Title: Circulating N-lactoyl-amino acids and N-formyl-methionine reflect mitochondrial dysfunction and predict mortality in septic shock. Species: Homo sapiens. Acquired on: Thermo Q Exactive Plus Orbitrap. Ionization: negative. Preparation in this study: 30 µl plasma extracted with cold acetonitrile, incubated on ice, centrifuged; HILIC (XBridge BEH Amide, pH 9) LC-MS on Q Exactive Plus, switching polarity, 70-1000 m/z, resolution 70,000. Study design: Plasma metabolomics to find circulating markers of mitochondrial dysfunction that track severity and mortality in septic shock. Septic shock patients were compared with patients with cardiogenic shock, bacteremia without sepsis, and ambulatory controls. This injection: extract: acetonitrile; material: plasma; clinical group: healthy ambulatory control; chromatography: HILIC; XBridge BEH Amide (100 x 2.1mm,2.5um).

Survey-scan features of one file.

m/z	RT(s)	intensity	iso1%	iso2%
143.035	378	1.4e5	-	-
74.025	378	1.3e5	-	-
72.993	378	1.3e5	-	-
130.087	378	9.7e4	-	-
703.040	378	8.8e4	-	-
97.030	378	8.6e4	-	-
111.020	378	7.9e4	-	-
87.020	378	7.6e4	-	-
370.981	378	6.6e4	-	-
85.005	379	5.5e5	-	-
395.056	379	1.8e5	-	-
114.020	379	1.4e5	-	-
605.005	379	1.3e5	-	-
80.012	379	1.3e5	-	-
113.036	379	1.3e5	-	-
357.029	379	1.1e5	-	-
293.176	379	9.9e4	-	-
182.989	379	9.8e4	-	-
283.030	379	6.7e4	-	-
307.115	379	6.6e4	-	-
322.135	379	4.9e4	-	-
671.077	380	5.6e5	52	-
693.059	380	4.6e5	42	-
201.026	380	2.6e5	-	-
117.016	380	2.5e5	-	-
351.009	380	2.4e5	-	-
431.023	380	1.6e5	-	-
255.233	380	1.6e5	-	-
78.265	380	1.4e5	-	-
253.032	380	1.1e5	-	-
160.061	380	1.1e5	-	-
164.012	380	9.5e4	-	-
212.065	380	9.1e4	-	-
173.057	380	9.0e4	-	-
391.002	380	9.0e4	-	-
268.055	380	8.2e4	-	-
312.823	380	7.2e4	-	-
110.009	380	7.0e4	-	-
145.038	380	6.6e4	-	-
174.041	380	6.3e4	-	-
178.072	380	5.4e4	-	-
316.115	380	5.3e4	-	-
199.171	380	4.6e4	-	-
130.051	380	4.6e4	-	-
562.995	380	3.8e4	-	-
146.046	381	5.9e5	-	-
261.073	381	3.0e5	-	-
147.030	381	3.0e5	-	-
135.027	381	2.9e5	-	-
342.000	381	2.1e5	-	-
389.126	381	1.9e5	-	-
128.035	381	1.8e5	-	-
190.036	381	1.7e5	-	-
115.004	381	1.5e5	-	-
247.094	381	1.3e5	-	-
145.014	381	5.3e4	-	-
353.007	381	4.8e4	-	-
174.013	381	4.1e4	-	-
92.044	381	4.0e4	-	-
90.010	382	7.3e4	-	-
157.994	382	4.1e4	-	-
203.023	382	3.9e4	-	-
227.202	382	3.1e4	-	-
388.123	383	3.5e4	-	-
115.015	383	3.3e4	-	-
171.103	383	2.7e4	-	-
124.008	383	2.5e4	-	-
109.041	385	1.0e5	-	-
392.938	385	6.4e4	-	-
114.980	385	5.0e4	-	-
310.936	385	4.7e4	-	-
128.045	385	3.8e4	-	-
556.945	385	3.0e4	-	-
99.004	385	2.9e4	-	-
228.932	385	2.5e4	-	-
101.025	386	3.6e5	7	-
508.219	386	1.8e5	-	-
255.048	386	1.3e5	-	-
434.949	386	1.2e5	-	-
277.042	386	9.0e4	-	-
474.941	386	5.3e4	-	-
302.948	386	4.3e4	-	-
622.917	386	2.9e4	-	-
89.043	386	2.9e4	-	-
346.020	386	2.8e4	-	-
215.068	387	5.7e5	10	-
353.150	387	5.4e5	-	-
185.076	387	5.1e5	-	-
229.094	387	2.1e5	-	-
255.060	387	2.1e5	-	-
352.946	387	1.2e5	-	-
154.947	387	1.1e5	-	-
352.146	387	9.2e4	-	-
532.983	387	8.4e4	-	-
435.153	387	7.5e4	-	-
96.969	387	7.2e4	-	-
220.945	387	6.3e4	-	-
391.123	387	6.2e4	-	-
499.219	387	5.5e4	-	-
138.020	387	4.4e4	-	-
